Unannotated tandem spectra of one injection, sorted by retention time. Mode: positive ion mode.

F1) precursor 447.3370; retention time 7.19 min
```text
(119.0892,54%)
(129.0743,43%)
(131.0901,56%)
(133.1050,44%)
(143.0904,81%)
(145.1067,100%)
(157.1056,69%)
(159.1227,64%)
(169.1074,42%)
(181.1077,43%)
(183.1221,77%)
(185.1380,51%)
(195.1247,44%)
(197.1382,44%)
```

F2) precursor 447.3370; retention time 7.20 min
```text
(91.0580,52%)
(93.0751,62%)
(95.0903,41%)
(105.0746,71%)
(107.0886,40%)
(119.0900,47%)
(131.0881,52%)
(133.1076,44%)
(143.0925,40%)
(145.1072,100%)
(147.1228,39%)
(159.1228,40%)
(183.1255,53%)
(185.1377,41%)
```

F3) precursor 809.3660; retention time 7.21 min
```text
(97.1033,4%)
(135.0867,12%)
(253.2143,6%)
(287.2043,7%)
(326.1980,4%)
(362.2304,5%)
(497.1032,4%)
(526.1083,6%)
(594.0989,4%)
(749.3483,70%)
(749.7413,5%)
(750.3558,25%)
(751.3339,10%)
(809.3731,100%)
```

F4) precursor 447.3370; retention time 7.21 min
```text
(117.0751,35%)
(131.0904,64%)
(133.1056,46%)
(143.0919,64%)
(145.1068,100%)
(155.0916,35%)
(157.1063,44%)
(159.1196,49%)
(171.1221,48%)
(183.1228,58%)
(185.1401,49%)
(195.1219,49%)
(197.1368,55%)
(211.1564,38%)
```

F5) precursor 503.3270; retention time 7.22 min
```text
(89.0613,8%)
(151.1326,4%)
(183.0116,4%)
(334.1714,3%)
(336.8743,4%)
(371.0363,5%)
(379.2415,7%)
(381.1248,4%)
(389.2621,4%)
(390.2521,5%)
(459.3455,8%)
(460.3362,3%)
(485.3116,7%)
(503.3285,100%)
```

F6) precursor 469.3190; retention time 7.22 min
```text
(67.0655,46%)
(84.0463,24%)
(88.0386,22%)
(95.0869,21%)
(97.0464,100%)
(109.1064,59%)
(132.1064,22%)
(141.8227,22%)
(149.1392,28%)
(169.1285,31%)
(189.1566,27%)
(193.1293,26%)
(200.0206,47%)
(433.2477,22%)
```

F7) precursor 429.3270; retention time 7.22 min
```text
(95.0912,11%)
(105.0716,5%)
(107.0886,9%)
(123.0764,7%)
(179.0376,4%)
(185.1458,7%)
(195.1167,3%)
(201.1620,7%)
(205.1312,6%)
(287.1058,6%)
(330.8367,5%)
(375.8820,3%)
(401.3005,9%)
(429.3285,100%)
```

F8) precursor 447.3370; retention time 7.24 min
```text
(117.0740,33%)
(131.0905,37%)
(143.0914,58%)
(145.1058,100%)
(155.0905,30%)
(157.1077,61%)
(159.1219,48%)
(169.1069,30%)
(171.1230,45%)
(173.1376,32%)
(183.1205,54%)
(185.1369,46%)
(195.1207,30%)
(197.1373,38%)
```

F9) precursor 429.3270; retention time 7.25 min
```text
(105.0771,5%)
(121.1024,4%)
(138.9933,5%)
(219.1928,4%)
(238.1721,4%)
(251.1951,4%)
(263.2474,4%)
(287.1735,4%)
(311.3017,11%)
(343.2370,11%)
(347.8271,5%)
(348.7381,7%)
(411.3194,4%)
(429.3293,100%)
```

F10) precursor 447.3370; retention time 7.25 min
```text
(91.0590,62%)
(93.0738,73%)
(95.0898,36%)
(105.0732,78%)
(107.0900,44%)
(119.0899,56%)
(131.0903,50%)
(143.0909,43%)
(145.1068,100%)
(157.1059,37%)
(159.1217,42%)
(171.1230,39%)
(183.1241,37%)
(185.1391,49%)
```

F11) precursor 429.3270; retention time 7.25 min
```text
(81.0699,24%)
(115.0599,22%)
(138.9914,28%)
(171.1270,22%)
(211.1101,64%)
(213.1073,18%)
(224.1216,21%)
(261.1418,19%)
(268.2228,18%)
(330.8260,26%)
(347.8294,100%)
(348.8229,67%)
(367.8924,20%)
(411.3035,90%)
```

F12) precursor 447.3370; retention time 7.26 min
```text
(119.0902,52%)
(128.0674,30%)
(129.0730,40%)
(131.0908,63%)
(143.0901,52%)
(145.1060,100%)
(147.1222,31%)
(155.0924,35%)
(159.1199,45%)
(169.1055,53%)
(171.1213,33%)
(183.1231,37%)
(185.1385,37%)
(197.1396,30%)
```

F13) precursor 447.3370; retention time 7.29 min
```text
(91.0586,64%)
(93.0735,45%)
(105.0747,84%)
(107.0898,50%)
(119.0907,73%)
(131.0893,47%)
(133.1066,45%)
(143.0911,50%)
(145.1058,100%)
(157.1061,38%)
(159.1224,36%)
(171.1212,37%)
(183.1232,34%)
(185.1381,35%)
```

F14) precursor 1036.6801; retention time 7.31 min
```text
(86.1002,15%)
(199.1884,31%)
(227.1822,43%)
(245.1932,14%)
(324.2220,29%)
(328.1970,25%)
(342.2116,19%)
(352.2213,100%)
(353.2237,19%)
(395.2769,15%)
(441.2827,29%)
(465.3080,54%)
(578.3970,15%)
(685.4673,18%)
```

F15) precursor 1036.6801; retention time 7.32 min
```text
(199.1862,23%)
(201.1297,17%)
(227.1827,40%)
(229.1257,18%)
(324.2240,24%)
(328.1959,24%)
(342.2091,18%)
(352.2214,100%)
(353.2209,16%)
(441.2861,20%)
(465.3084,62%)
(466.3119,12%)
(578.3961,19%)
(685.4620,26%)
```

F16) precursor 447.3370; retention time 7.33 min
```text
(91.0580,57%)
(93.0738,69%)
(95.0904,44%)
(105.0742,88%)
(107.0904,63%)
(119.0879,73%)
(131.0906,69%)
(133.1059,68%)
(143.0910,60%)
(145.1073,100%)
(157.1073,36%)
(171.1227,41%)
(185.1384,55%)
(197.1382,37%)
```

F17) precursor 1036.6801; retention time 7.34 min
```text
(86.1007,14%)
(199.1866,25%)
(227.1825,33%)
(229.1236,14%)
(324.2240,17%)
(328.1949,20%)
(342.2119,17%)
(352.2214,100%)
(353.2242,14%)
(441.2792,33%)
(465.3082,52%)
(466.3138,11%)
(578.3962,16%)
(685.4753,15%)
```

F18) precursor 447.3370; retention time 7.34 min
```text
(91.0581,76%)
(93.0733,71%)
(95.0893,54%)
(105.0743,82%)
(107.0909,52%)
(119.0906,74%)
(131.0903,65%)
(133.1068,68%)
(143.0904,53%)
(145.1071,100%)
(147.1225,45%)
(157.1051,46%)
(159.1214,60%)
(183.1236,42%)
```

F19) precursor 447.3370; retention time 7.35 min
```text
(91.0589,47%)
(93.0746,60%)
(95.0885,39%)
(105.0741,85%)
(107.0895,40%)
(119.0908,56%)
(131.0906,67%)
(133.1068,37%)
(143.0897,48%)
(145.1069,100%)
(155.0915,32%)
(159.1233,32%)
(185.1382,35%)
(197.1395,34%)
```

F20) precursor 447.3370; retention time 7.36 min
```text
(91.0593,64%)
(93.0736,59%)
(105.0742,100%)
(107.0885,40%)
(119.0899,67%)
(131.0885,59%)
(133.1057,50%)
(143.0912,44%)
(145.1063,86%)
(157.1073,35%)
(159.1217,42%)
(185.1376,43%)
(195.1244,35%)
(197.1388,34%)
```

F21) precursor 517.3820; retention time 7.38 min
```text
(72.0849,1%)
(84.0491,3%)
(86.1005,10%)
(102.0601,2%)
(127.1149,1%)
(177.1725,2%)
(185.1730,1%)
(199.1882,3%)
(201.1317,3%)
(223.1749,2%)
(229.1219,2%)
(324.2275,3%)
(352.2233,4%)
(517.3843,100%)
```

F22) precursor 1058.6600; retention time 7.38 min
```text
(463.2627,3%)
(464.2671,1%)
(481.2610,1%)
(594.3651,2%)
(707.4432,6%)
(716.4615,1%)
(717.4626,1%)
(742.4823,2%)
(814.4707,6%)
(815.4737,3%)
(832.4858,2%)
(945.5848,5%)
(946.5762,4%)
(1058.6615,100%)
```

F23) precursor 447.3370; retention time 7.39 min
```text
(119.0891,38%)
(131.0899,48%)
(133.1054,28%)
(143.0918,31%)
(145.1060,100%)
(147.1211,31%)
(157.1061,27%)
(159.1219,32%)
(169.1055,34%)
(171.1227,41%)
(183.1232,28%)
(185.1368,43%)
(195.1236,43%)
(197.1390,42%)
```

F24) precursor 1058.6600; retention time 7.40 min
```text
(391.2732,2%)
(463.2628,3%)
(594.3622,7%)
(707.4547,12%)
(708.4607,5%)
(742.4952,6%)
(743.4862,2%)
(814.4728,8%)
(815.4866,4%)
(832.4893,3%)
(945.5556,3%)
(945.5965,3%)
(946.5834,2%)
(1058.6632,100%)
```

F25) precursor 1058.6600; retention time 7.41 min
```text
(392.2888,2%)
(463.2613,2%)
(594.3599,2%)
(671.4613,2%)
(707.4453,9%)
(716.4634,2%)
(742.4956,4%)
(814.4680,8%)
(815.4440,2%)
(815.4909,2%)
(824.4767,2%)
(945.5754,8%)
(946.5943,5%)
(1058.6613,100%)
```

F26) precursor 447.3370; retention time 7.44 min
```text
(119.0900,39%)
(131.0908,64%)
(133.1060,46%)
(143.0900,43%)
(145.1066,100%)
(155.0908,40%)
(159.1207,48%)
(169.1047,41%)
(171.1227,44%)
(181.1068,35%)
(183.1214,55%)
(185.1393,62%)
(195.1254,38%)
(197.1384,45%)
```

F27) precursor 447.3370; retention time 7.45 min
```text
(91.0581,60%)
(93.0735,74%)
(105.0742,100%)
(107.0910,57%)
(119.0897,71%)
(131.0909,58%)
(133.1044,63%)
(143.0906,69%)
(145.1062,90%)
(157.1068,55%)
(171.1231,57%)
(183.1246,45%)
(185.1375,49%)
(197.1398,51%)
```

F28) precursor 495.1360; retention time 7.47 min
```text
(252.9644,10%)
(291.9736,17%)
(292.9826,28%)
(293.9854,9%)
(294.9850,4%)
(305.9886,29%)
(306.9976,4%)
(320.0035,10%)
(334.0225,21%)
(336.0214,8%)
(348.0353,12%)
(390.0895,100%)
(391.0929,21%)
(392.0882,10%)
```

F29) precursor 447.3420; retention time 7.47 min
```text
(91.0582,63%)
(93.0731,72%)
(95.0893,48%)
(105.0754,72%)
(107.0901,56%)
(119.0896,63%)
(131.0906,63%)
(133.1061,46%)
(143.0902,58%)
(145.1049,100%)
(147.1208,55%)
(159.1223,39%)
(171.1236,49%)
(183.1263,38%)
```

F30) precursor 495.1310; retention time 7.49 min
```text
(251.9539,4%)
(252.9600,9%)
(291.9759,4%)
(292.9835,26%)
(293.9890,12%)
(305.9945,22%)
(306.9967,5%)
(320.0059,6%)
(334.0211,17%)
(348.0384,14%)
(390.0869,100%)
(391.0888,23%)
(392.0835,9%)
(403.1093,4%)
```

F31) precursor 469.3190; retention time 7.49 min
```text
(107.0953,52%)
(123.0606,100%)
(124.0439,46%)
(183.1225,44%)
(195.0290,48%)
(201.1305,48%)
(212.1100,68%)
(240.2484,44%)
(298.1826,44%)
(319.0589,48%)
(360.3169,57%)
(410.7961,52%)
(418.8174,44%)
(442.2160,44%)
```

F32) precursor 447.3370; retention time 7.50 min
```text
(91.0578,71%)
(93.0735,48%)
(105.0738,100%)
(107.0899,44%)
(119.0904,57%)
(121.1059,36%)
(131.0894,52%)
(133.1048,54%)
(143.0898,42%)
(145.1055,69%)
(157.1064,50%)
(173.1387,36%)
(183.1235,39%)
(185.1372,37%)
```

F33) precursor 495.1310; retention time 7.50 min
```text
(251.9575,6%)
(252.9636,10%)
(291.9751,7%)
(292.9811,30%)
(293.9848,12%)
(294.9755,6%)
(305.9905,25%)
(306.9953,4%)
(320.0080,5%)
(334.0215,14%)
(348.0405,11%)
(390.0876,100%)
(391.0910,17%)
(392.0868,8%)
```

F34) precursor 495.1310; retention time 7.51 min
```text
(250.9511,4%)
(251.9541,6%)
(252.9621,8%)
(291.9766,11%)
(292.9837,26%)
(293.9901,8%)
(305.9902,20%)
(306.9938,8%)
(320.0067,6%)
(334.0239,14%)
(348.0419,10%)
(390.0867,100%)
(391.0890,14%)
(392.0829,13%)
```

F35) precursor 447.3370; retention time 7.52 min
```text
(91.0587,58%)
(93.0740,71%)
(95.0891,50%)
(105.0751,77%)
(107.0900,37%)
(119.0912,56%)
(131.0910,42%)
(133.1045,43%)
(143.0907,64%)
(145.1064,100%)
(159.1230,40%)
(171.1239,40%)
(185.1383,39%)
(197.1392,51%)
```

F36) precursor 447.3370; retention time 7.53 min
```text
(119.0907,56%)
(131.0892,68%)
(133.1059,47%)
(143.0895,55%)
(145.1051,100%)
(155.0907,44%)
(157.1057,62%)
(159.1230,48%)
(169.1052,55%)
(171.1214,68%)
(183.1221,43%)
(185.1381,63%)
(197.1371,68%)
(211.1525,47%)
```

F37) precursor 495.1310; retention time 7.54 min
```text
(220.9890,5%)
(251.9549,4%)
(252.9618,12%)
(291.9774,6%)
(292.9829,19%)
(293.9851,7%)
(305.9941,22%)
(306.9883,4%)
(320.0060,7%)
(334.0232,21%)
(348.0377,13%)
(390.0889,100%)
(391.0912,19%)
(392.0816,9%)
```

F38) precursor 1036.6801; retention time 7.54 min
```text
(86.1009,47%)
(199.1864,10%)
(201.1293,17%)
(223.1724,8%)
(227.1825,18%)
(328.1923,12%)
(342.2138,9%)
(352.2211,79%)
(353.2241,8%)
(437.3161,13%)
(441.2802,19%)
(465.3073,100%)
(466.3102,22%)
(578.3906,21%)
```

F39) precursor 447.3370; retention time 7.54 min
```text
(91.0580,70%)
(93.0745,63%)
(95.0904,37%)
(105.0736,100%)
(107.0899,40%)
(119.0910,51%)
(131.0906,54%)
(133.1063,47%)
(143.0918,44%)
(145.1072,98%)
(155.0902,37%)
(159.1212,58%)
(183.1242,50%)
(185.1359,41%)
```

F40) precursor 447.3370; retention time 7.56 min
```text
(119.0896,48%)
(131.0895,41%)
(133.1052,41%)
(143.0904,62%)
(145.1080,100%)
(155.0908,36%)
(157.1052,44%)
(159.1223,34%)
(169.1068,39%)
(171.1209,49%)
(183.1221,53%)
(185.1385,60%)
(197.1392,37%)
(211.1527,36%)
```

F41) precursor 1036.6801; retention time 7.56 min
```text
(86.1007,31%)
(199.1889,10%)
(201.1297,15%)
(227.1849,20%)
(245.1953,7%)
(328.2009,15%)
(352.2210,52%)
(353.2300,5%)
(437.3163,14%)
(441.2825,11%)
(447.2993,7%)
(465.3069,100%)
(466.3095,22%)
(578.3928,13%)
```

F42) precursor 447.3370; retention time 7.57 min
```text
(91.0595,87%)
(93.0742,88%)
(105.0749,94%)
(107.0907,65%)
(117.0753,54%)
(119.0908,100%)
(131.0921,79%)
(145.1068,98%)
(147.1227,64%)
(155.0911,58%)
(157.1058,71%)
(159.1238,57%)
(171.1220,83%)
(197.1373,56%)
```

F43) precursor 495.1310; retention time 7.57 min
```text
(220.9956,4%)
(251.9566,5%)
(252.9635,8%)
(292.9839,17%)
(293.9892,12%)
(294.9853,6%)
(305.9900,30%)
(320.0103,9%)
(334.0237,10%)
(348.0353,7%)
(390.0858,100%)
(391.0912,22%)
(392.0847,10%)
(403.1159,4%)
```

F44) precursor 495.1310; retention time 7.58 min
```text
(184.1107,7%)
(252.9644,8%)
(291.9757,10%)
(292.9826,20%)
(293.9877,12%)
(294.9795,6%)
(305.9906,18%)
(306.9937,12%)
(320.0034,5%)
(334.0240,16%)
(390.0868,100%)
(391.0907,20%)
(392.0826,6%)
(403.1110,5%)
```

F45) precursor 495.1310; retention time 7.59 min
```text
(250.9426,5%)
(251.9578,6%)
(252.9570,7%)
(291.9753,10%)
(292.9813,22%)
(293.9769,7%)
(305.9895,30%)
(320.0085,9%)
(334.0233,17%)
(348.0442,18%)
(390.0857,100%)
(391.0874,29%)
(392.0771,8%)
(392.0945,6%)
```

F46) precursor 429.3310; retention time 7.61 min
```text
(81.0701,10%)
(84.0472,7%)
(138.9850,8%)
(138.9978,7%)
(169.1127,7%)
(195.1251,10%)
(209.1733,8%)
(251.1810,7%)
(300.1877,8%)
(318.9455,12%)
(344.2494,13%)
(347.8227,11%)
(350.8127,7%)
(429.3289,100%)
```

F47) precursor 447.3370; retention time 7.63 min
```text
(91.0589,42%)
(93.0743,83%)
(95.0884,55%)
(105.0741,88%)
(107.0914,40%)
(119.0912,75%)
(131.0897,48%)
(133.1061,87%)
(143.0908,45%)
(145.1070,100%)
(147.1218,47%)
(157.1065,42%)
(171.1204,46%)
(185.1387,40%)
```

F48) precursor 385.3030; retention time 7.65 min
```text
(83.0903,5%)
(84.0504,6%)
(95.0938,6%)
(96.0831,6%)
(110.0455,5%)
(111.0907,5%)
(116.0842,6%)
(129.0831,6%)
(135.1266,11%)
(197.0974,5%)
(287.8489,5%)
(289.8640,9%)
(330.0905,6%)
(385.3069,100%)
```

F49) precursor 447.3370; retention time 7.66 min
```text
(91.0582,47%)
(93.0739,65%)
(105.0737,74%)
(107.0892,63%)
(119.0897,58%)
(131.0900,42%)
(133.1070,52%)
(143.0908,36%)
(145.1056,100%)
(155.0918,36%)
(159.1213,46%)
(171.1235,35%)
(183.1239,35%)
(185.1385,48%)
```

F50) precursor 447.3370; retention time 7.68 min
```text
(91.0583,59%)
(93.0749,60%)
(105.0730,100%)
(107.0898,57%)
(119.0911,64%)
(131.0911,74%)
(133.1057,55%)
(143.0907,45%)
(145.1064,90%)
(159.1213,52%)
(171.1235,50%)
(183.1227,46%)
(185.1391,46%)
(197.1379,56%)
```

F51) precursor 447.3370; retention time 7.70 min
```text
(91.0593,85%)
(93.0751,58%)
(105.0746,93%)
(107.0899,57%)
(119.0894,60%)
(131.0909,67%)
(133.1064,55%)
(143.0904,65%)
(145.1070,100%)
(157.1075,48%)
(159.1225,55%)
(183.1231,63%)
(185.1381,50%)
(197.1402,56%)
```

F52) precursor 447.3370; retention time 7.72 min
```text
(119.0904,51%)
(131.0904,57%)
(133.1058,57%)
(143.0901,58%)
(145.1078,100%)
(157.1072,45%)
(159.1226,39%)
(169.1095,42%)
(171.1227,47%)
(173.1373,49%)
(181.1054,34%)
(183.1230,50%)
(185.1375,56%)
(197.1371,41%)
```

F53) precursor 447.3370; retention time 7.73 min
```text
(91.0580,63%)
(93.0744,75%)
(95.0890,58%)
(105.0739,71%)
(107.0895,42%)
(119.0904,78%)
(131.0907,82%)
(133.1059,58%)
(143.0904,43%)
(145.1067,100%)
(157.1069,46%)
(159.1242,39%)
(183.1257,43%)
(185.1386,48%)
```

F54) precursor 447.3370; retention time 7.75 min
```text
(91.0594,61%)
(93.0736,63%)
(95.0900,59%)
(105.0744,98%)
(107.0888,60%)
(119.0900,64%)
(131.0900,54%)
(133.1045,67%)
(145.1073,100%)
(157.1061,44%)
(159.1231,49%)
(173.1375,39%)
(183.1219,48%)
(185.1371,50%)
```

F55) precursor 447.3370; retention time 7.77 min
```text
(91.0585,63%)
(93.0716,86%)
(95.0907,37%)
(105.0729,82%)
(107.0909,47%)
(119.0890,71%)
(131.0902,45%)
(133.1062,38%)
(143.0912,49%)
(145.1058,100%)
(157.1068,35%)
(159.1237,31%)
(169.1047,37%)
(197.1399,38%)
```

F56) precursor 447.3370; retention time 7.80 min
```text
(91.0587,62%)
(93.0750,73%)
(95.0896,37%)
(105.0744,100%)
(119.0899,63%)
(131.0906,78%)
(143.0899,41%)
(145.1057,88%)
(157.1041,47%)
(159.1217,54%)
(171.1223,40%)
(183.1216,42%)
(185.1394,48%)
(209.1376,36%)
```

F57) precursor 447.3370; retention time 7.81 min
```text
(129.0738,41%)
(131.0888,85%)
(143.0889,57%)
(145.1061,100%)
(155.0905,40%)
(157.1074,61%)
(159.1211,60%)
(169.1060,38%)
(171.1220,44%)
(183.1220,56%)
(185.1374,49%)
(195.1223,48%)
(197.1381,50%)
(199.1529,38%)
```

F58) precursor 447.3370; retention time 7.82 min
```text
(91.0591,43%)
(93.0731,55%)
(95.0899,33%)
(105.0738,71%)
(119.0895,48%)
(131.0914,48%)
(133.1063,51%)
(143.0908,47%)
(145.1064,100%)
(157.1071,32%)
(159.1234,45%)
(169.1071,28%)
(171.1225,36%)
(183.1214,30%)
```

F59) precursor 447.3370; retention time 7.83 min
```text
(117.0750,48%)
(119.0898,41%)
(131.0913,60%)
(133.1074,68%)
(143.0908,74%)
(145.1053,100%)
(147.1213,48%)
(155.0914,54%)
(157.1066,70%)
(171.1213,47%)
(183.1229,66%)
(185.1385,65%)
(197.1382,50%)
(199.1533,42%)
```

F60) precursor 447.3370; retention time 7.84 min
```text
(91.0572,43%)
(93.0736,79%)
(95.0902,54%)
(105.0736,92%)
(107.0896,52%)
(119.0902,88%)
(131.0896,68%)
(133.1066,69%)
(143.0913,68%)
(145.1072,100%)
(147.1218,40%)
(159.1223,54%)
(171.1246,48%)
(183.1216,44%)
```
